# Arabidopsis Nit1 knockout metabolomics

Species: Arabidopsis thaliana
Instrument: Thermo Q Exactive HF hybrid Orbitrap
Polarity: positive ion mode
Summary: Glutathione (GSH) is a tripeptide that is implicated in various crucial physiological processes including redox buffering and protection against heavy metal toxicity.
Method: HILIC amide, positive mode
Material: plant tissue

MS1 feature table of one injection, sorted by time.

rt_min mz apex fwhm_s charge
5.31 208.083 9.3e6 3 1
5.31 370.136 8.7e6 3 1
5.31 100.076 7.8e6 6 -
5.31 346.150 6.1e6 5 1
5.31 68.130 2.1e6 4 -
5.31 170.118 1.8e6 24 -
5.31 110.097 1.4e6 3 -
5.31 394.208 1.4e6 3 -
5.31 190.072 1.3e6 3 -
5.32 169.257 1.0e7 4 1
5.32 496.340 2.6e6 3 1
5.33 132.048 1.0e7 2 1
5.33 513.121 2.5e6 2 1
5.33 84.126 1.4e6 5 -
5.33 294.098 4.5e6 3 1
5.33 287.124 4.2e6 6 1
5.33 558.282 4.0e6 5 1
5.33 807.346 3.1e6 3 1
5.33 518.325 2.5e6 3 1
5.33 516.172 2.4e6 3 1
5.35 464.213 5.2e6 3 1
5.35 102.128 3.4e6 22 -
5.35 88.051 2.2e6 3 -
5.36 298.150 8.4e6 6 1
5.36 100.076 7.6e6 3 -
5.36 76.076 2.0e6 4 -
5.36 303.106 1.8e6 3 -
5.36 474.234 1.5e6 3 1
5.37 354.155 1.5e6 3 1
5.37 174.113 1.4e6 5 1
5.37 99.055 1.0e7 4 1
5.37 510.356 8.2e6 2 1
5.37 81.045 4.7e6 3 1
5.37 232.129 3.6e6 4 -
5.37 171.077 1.3e6 4 -
5.38 134.081 7.8e6 4 1
5.39 100.076 7.3e6 4 -
5.40 252.109 2.6e6 3 1
5.40 247.075 1.7e6 5 -
5.40 310.147 8.7e6 7 1
5.40 138.091 6.7e6 3 -
5.40 174.055 3.5e6 3 1
5.41 89.526 6.8e6 3 -
5.41 91.054 3.4e6 3 1
5.41 90.091 3.0e6 1 -
5.41 118.065 2.3e6 25 -
5.42 175.039 9.4e6 5 1
5.42 363.069 4.4e6 8 1
5.42 191.049 4.0e6 8 1
5.42 379.043 2.6e6 7 1
5.42 316.139 1.5e6 7 -
5.42 89.777 1.5e6 5 -
5.42 179.071 1.3e6 4 -
5.43 89.527 9.2e6 4 -
5.43 147.044 6.6e6 5 1
5.43 89.528 5.7e6 3 -
5.43 531.129 4.1e6 7 1
5.43 703.149 1.4e6 7 -
5.44 119.049 4.3e6 5 1
5.44 225.076 2.7e6 4 1
5.44 807.346 2.2e6 2 1
5.44 154.086 1.5e6 7 -
5.44 307.177 7.1e6 3 1
5.44 399.140 6.4e6 5 1
5.44 340.079 3.9e6 5 -
5.45 499.106 2.6e6 2 1
5.45 366.178 1.7e6 3 -
5.46 360.166 1.6e6 3 1
5.46 161.100 2.2e6 4 -
5.46 130.098 1.7e6 1 -
5.46 133.061 1.5e6 4 -
5.47 270.155 9.6e6 6 1
5.47 253.128 7.9e6 5 1
5.47 287.124 3.6e6 4 1
5.47 457.207 2.8e6 8 1
5.47 126.066 2.1e6 4 -
5.47 399.217 1.4e6 3 -
5.48 145.050 2.5e6 5 -
5.48 414.162 2.0e6 4 -
5.48 381.166 1.6e6 3 -
5.49 100.076 7.6e6 11 -
5.49 647.272 7.6e6 4 1
5.49 113.023 2.4e6 1 -
5.49 344.117 6.9e6 2 1
5.49 146.064 5.5e6 29 -
5.49 85.132 2.0e6 5 -
5.49 406.171 2.0e6 9 1
5.49 85.029 1.6e6 5 -
5.49 252.087 1.4e6 5 -
5.50 176.056 1.2e7 2 1
5.50 96.081 6.6e6 2 -
5.50 436.077 1.9e6 3 -
5.50 116.107 1.3e6 8 -
5.51 113.023 8.4e6 2 -
5.51 453.104 5.2e6 3 1
5.51 127.123 4.7e6 4 1
5.51 340.197 1.8e6 2 -
5.51 245.150 3.5e6 7 -
5.51 74.071 2.3e6 6 -
5.51 88.304 2.2e6 5 -
5.51 89.095 1.6e6 1 -
5.52 148.079 6.9e6 2 -
5.52 352.197 3.1e6 6 -
5.52 87.849 2.4e6 3 -
5.52 610.214 2.1e6 2 -
5.52 310.132 2.0e6 2 -
5.52 734.341 1.6e6 2 -
5.52 84.081 1.6e6 8 -
5.52 532.219 1.5e6 5 -
5.52 476.213 1.4e6 3 -
5.53 112.087 7.8e6 2 -
5.53 544.276 7.5e6 3 1
5.53 407.203 3.2e6 6 1
5.53 88.303 2.2e6 3 -
5.54 191.143 7.9e6 7 1
5.54 89.094 2.8e6 5 -
5.54 307.123 1.6e6 7 -
5.55 89.073 8.0e6 6 -
5.55 87.074 2.6e6 5 -
5.56 301.159 2.7e6 6 -
5.56 587.246 2.2e6 3 1
5.56 322.169 7.1e6 4 1
5.56 89.082 3.1e6 3 -
5.56 518.207 2.9e6 2 -
5.56 235.100 2.4e6 4 -
5.57 461.145 1.6e6 3 -
5.58 88.062 4.4e6 2 -
5.59 88.081 5.0e6 6 -
5.59 87.849 1.5e6 4 -
5.59 89.095 1.3e6 3 -
5.59 534.416 1.3e6 6 -
5.60 614.245 2.3e6 3 1
5.60 131.095 1.9e6 6 -
5.60 406.208 1.6e6 6 -
5.60 191.082 1.5e6 3 -
5.61 466.293 4.1e6 2 1
5.61 374.077 4.0e6 3 1
5.61 297.059 3.8e6 3 1
5.61 212.024 2.9e6 3 -
5.61 129.102 2.3e6 21 -
5.61 320.135 2.3e6 3 -
5.61 491.167 1.7e6 3 1
5.62 100.076 8.7e6 2 -
5.62 368.192 4.6e6 3 1
5.62 229.107 3.5e6 4 1
5.62 312.129 3.2e6 7 1
5.62 219.153 3.0e6 4 -
5.62 179.074 2.9e6 3 1
5.62 145.050 2.4e6 5 -
5.62 287.110 2.3e6 4 1
5.62 118.086 2.3e6 6 -
5.62 479.189 1.8e6 3 1
5.62 424.219 1.5e6 3 1
5.62 85.029 1.5e6 4 -
5.63 156.113 4.1e6 3 -
5.63 161.063 2.6e6 3 -
5.65 156.113 4.7e6 3 1
5.65 490.229 4.3e6 6 1
5.65 268.104 3.2e6 3 1
5.65 187.156 2.7e6 5 -
5.65 430.157 2.5e6 3 1
5.65 584.243 2.1e6 3 1
5.65 207.138 1.8e6 6 1
5.65 534.234 1.8e6 4 1
5.66 113.048 3.6e6 3 -
5.66 224.091 2.3e6 3 -
5.66 95.024 1.6e6 3 -
5.67 517.203 1.1e7 3 1
5.67 568.251 8.9e6 2 1
5.67 120.102 3.6e6 6 1
5.67 452.130 2.3e6 4 -
5.67 319.108 1.6e6 2 -
5.67 515.261 1.4e6 3 1
5.68 502.265 1.3e6 3 1
5.69 191.143 9.4e6 3 1
5.69 439.197 5.9e6 3 1
5.69 474.234 4.9e6 4 -
5.69 209.154 4.6e6 6 1
5.69 614.245 3.6e6 3 1
5.69 133.101 2.7e6 3 1
5.69 318.155 2.2e6 4 1
5.69 137.096 1.8e6 3 -
5.69 421.186 1.6e6 3 1
5.69 208.064 5.9e6 3 1
5.69 237.112 3.7e6 3 1
5.69 267.083 3.2e6 3 1
5.69 473.202 3.0e6 6 1
5.69 225.149 2.7e6 3 1
5.71 276.127 8.0e6 3 1
5.71 250.129 4.2e6 7 1
5.71 74.060 4.1e6 5 1
5.71 475.237 1.3e6 4 -
5.73 616.086 9.4e6 3 1
5.73 114.037 5.2e6 4 1
5.73 163.040 4.4e6 4 -
5.73 422.061 3.8e6 3 1
5.73 294.101 2.8e6 3 1
5.73 82.065 2.6e6 4 1
5.73 130.069 2.3e6 3 -
5.73 87.026 2.1e6 3 -
